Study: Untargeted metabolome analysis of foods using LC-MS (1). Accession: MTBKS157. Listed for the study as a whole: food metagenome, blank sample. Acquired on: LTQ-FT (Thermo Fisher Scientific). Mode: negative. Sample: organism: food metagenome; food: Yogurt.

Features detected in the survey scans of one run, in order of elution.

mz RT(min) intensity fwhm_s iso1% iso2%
794.291 9.88 1.7e4 19 34 -
843.294 9.88 1.7e4 29 96 -
535.874 9.88 1.7e4 43 - -
520.718 9.88 1.6e4 40 - -
777.315 9.88 1.6e4 36 - -
743.790 9.88 1.5e4 20 48 -
649.854 9.88 1.4e4 30 - -
460.370 9.88 1.4e4 13 - -
841.133 9.88 1.3e4 44 - -
1159.703 9.88 1.3e4 24 - -
920.721 9.88 1.3e4 27 - -
518.840 9.88 1.3e4 42 - -
992.759 9.88 1.2e4 35 - -
615.797 9.88 1.2e4 42 - -
801.780 9.88 1.2e4 20 72 -
769.825 9.88 1.1e4 35 - -
481.136 9.88 1.1e4 42 - -
520.341 9.88 1.1e4 42 - -
502.222 9.88 1.1e4 22 - -
851.781 9.88 1.1e4 35 86 -
598.355 9.88 9.9e3 40 76 -
948.786 9.88 9.6e3 33 - -
1312.625 9.88 9.4e3 15 - -
1174.680 9.88 9.1e3 17 - -
910.766 9.88 8.7e3 38 - -
1176.680 9.88 8.6e3 15 - -
561.637 9.88 8.0e3 38 - -
556.842 9.88 7.6e3 20 - -
483.725 9.88 7.4e3 42 - -
836.785 9.88 7.2e3 15 - -
368.296 9.88 6.9e3 16 - -
480.172 9.88 6.7e3 38 - -
517.471 9.88 6.6e3 40 - -
518.341 9.88 6.6e3 44 - -
559.888 9.88 6.4e3 36 - -
957.132 9.88 6.1e3 44 - -
770.805 9.88 6.0e3 11 - -
552.846 9.91 4.2e4 40 14 -
500.920 9.91 4.1e4 43 - -
289.937 9.91 4.1e4 46 25 -
690.541 9.91 3.4e4 19 - -
1021.754 9.91 3.0e4 38 - -
954.706 9.91 2.9e4 20 - -
796.784 9.91 2.5e4 32 37 -
779.812 9.91 2.4e4 30 - -
670.822 9.91 2.4e4 27 51 -
762.833 9.91 2.3e4 41 - -
785.802 9.91 2.1e4 40 70 -
174.956 9.91 1.8e4 42 - -
908.273 9.91 1.8e4 34 57 -
698.781 9.91 1.5e4 30 - -
924.251 9.91 1.5e4 16 45 -
562.076 9.91 1.5e4 42 - -
899.784 9.91 1.4e4 19 80 -
1354.017 9.91 1.4e4 38 - -
1281.672 9.91 1.4e4 27 107 63
613.695 9.91 1.3e4 34 - -
655.843 9.91 1.2e4 22 78 -
520.467 9.91 1.2e4 38 58 -
974.251 9.91 1.2e4 27 60 -
1078.744 9.91 1.2e4 33 77 -
989.729 9.91 1.2e4 22 61 -
1013.766 9.91 1.1e4 36 86 -
610.570 9.91 1.1e4 44 - -
721.822 9.91 1.1e4 30 - -
1024.713 9.91 9.7e3 28 - -
481.781 9.91 9.5e3 42 - -
490.900 9.91 9.4e3 16 - -
1024.750 9.91 9.0e3 38 - -
1053.210 9.91 8.8e3 20 - -
997.718 9.91 8.8e3 15 - -
1010.732 9.91 8.5e3 15 - -
828.795 9.91 8.1e3 35 - -
448.541 9.91 8.0e3 38 - -
837.217 9.91 7.7e3 34 - -
611.608 9.91 7.6e3 42 - -
781.808 9.91 6.7e3 15 - -
1225.180 9.91 6.5e3 19 142 -
690.551 9.95 3.2e4 22 - -
962.254 9.95 3.1e4 42 - -
964.836 9.95 3.0e4 42 - -
517.720 9.95 2.9e4 42 - -
843.104 9.95 2.9e4 44 - -
764.797 9.95 2.7e4 40 44 34
614.744 9.95 2.7e4 42 - -
750.210 9.95 2.7e4 40 - -
735.801 9.95 2.6e4 22 52 32
682.803 9.95 2.5e4 34 - -
561.199 9.95 2.5e4 42 - -
800.780 9.95 2.4e4 19 56 -
789.199 9.95 2.3e4 22 - -
849.782 9.95 2.3e4 23 - -
387.940 9.95 2.3e4 45 - -
1038.233 9.95 2.2e4 20 180 -
563.838 9.95 2.2e4 42 - -
422.888 9.95 2.2e4 44 - -
1120.624 9.95 2.2e4 38 - -
914.762 9.95 2.2e4 27 99 -
748.649 9.95 2.2e4 40 - -
560.324 9.95 2.1e4 42 - -
